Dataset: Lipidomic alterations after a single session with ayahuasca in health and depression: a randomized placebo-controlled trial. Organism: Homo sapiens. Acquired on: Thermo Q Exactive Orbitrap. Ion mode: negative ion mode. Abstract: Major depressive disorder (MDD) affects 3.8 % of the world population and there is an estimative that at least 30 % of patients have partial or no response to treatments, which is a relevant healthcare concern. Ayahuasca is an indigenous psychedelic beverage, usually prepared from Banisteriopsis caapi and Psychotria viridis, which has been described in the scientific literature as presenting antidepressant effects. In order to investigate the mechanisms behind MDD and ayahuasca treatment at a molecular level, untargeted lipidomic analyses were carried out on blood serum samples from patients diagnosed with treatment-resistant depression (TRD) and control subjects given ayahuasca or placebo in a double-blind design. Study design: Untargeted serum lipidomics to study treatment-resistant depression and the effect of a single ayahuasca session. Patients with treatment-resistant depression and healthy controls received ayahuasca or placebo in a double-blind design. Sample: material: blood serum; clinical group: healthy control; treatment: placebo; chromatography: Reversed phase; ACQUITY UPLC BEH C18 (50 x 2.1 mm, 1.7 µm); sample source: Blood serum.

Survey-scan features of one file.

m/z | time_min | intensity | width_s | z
414.872 | 3.81 | 1.1e5 | 57 | -
339.290 | 3.81 | 8.5e4 | 63 | -
172.106 | 3.81 | 7.9e4 | 4 | -
141.011 | 3.82 | 2.6e5 | 11 | -
190.895 | 3.82 | 2.0e5 | 159 | -
231.087 | 3.82 | 9.6e4 | 3 | -
163.040 | 3.83 | 7.7e4 | 9 | -
366.886 | 3.85 | 3.8e5 | 153 | -
334.993 | 3.85 | 9.4e4 | 58 | -
206.980 | 3.85 | 8.9e4 | 45 | -
201.016 | 3.85 | 8.7e4 | 28 | -
300.081 | 3.85 | 7.7e4 | 27 | -
125.900 | 3.86 | 1.7e5 | 12 | -
147.970 | 3.86 | 9.2e4 | 12 | -
183.005 | 3.86 | 8.0e4 | 36 | -
127.076 | 3.87 | 8.2e4 | 30 | -
373.897 | 3.88 | 3.5e5 | 132 | -
217.087 | 3.88 | 1.6e5 | 9 | -
397.244 | 3.88 | 1.5e5 | 5 | -
217.018 | 3.88 | 1.3e5 | 9 | -
211.931 | 3.88 | 1.2e5 | 55 | -
393.267 | 3.88 | 1.1e5 | 6 | -
293.945 | 3.88 | 1.1e5 | 57 | -
429.198 | 3.88 | 1.0e5 | 8 | -
194.906 | 3.88 | 9.8e4 | 52 | -
136.936 | 3.88 | 8.6e4 | 22 | -
221.800 | 3.88 | 8.4e4 | 16 | -
495.225 | 3.89 | 1.3e5 | 6 | -
419.239 | 3.89 | 1.2e5 | 7 | -
315.254 | 3.89 | 8.9e4 | 9 | -
225.113 | 3.89 | 8.2e4 | 23 | -
336.894 | 3.92 | 1.9e5 | 49 | -
255.124 | 3.92 | 1.2e5 | 9 | -
301.166 | 3.92 | 7.7e4 | 14 | -
444.864 | 3.93 | 1.1e5 | 109 | -
188.010 | 3.93 | 8.0e4 | 5 | -
818.585 | 3.93 | 7.8e4 | 11 | -
141.011 | 3.94 | 2.7e5 | 6 | -
470.885 | 3.94 | 1.1e5 | 41 | -
435.861 | 3.94 | 1.0e5 | 28 | -
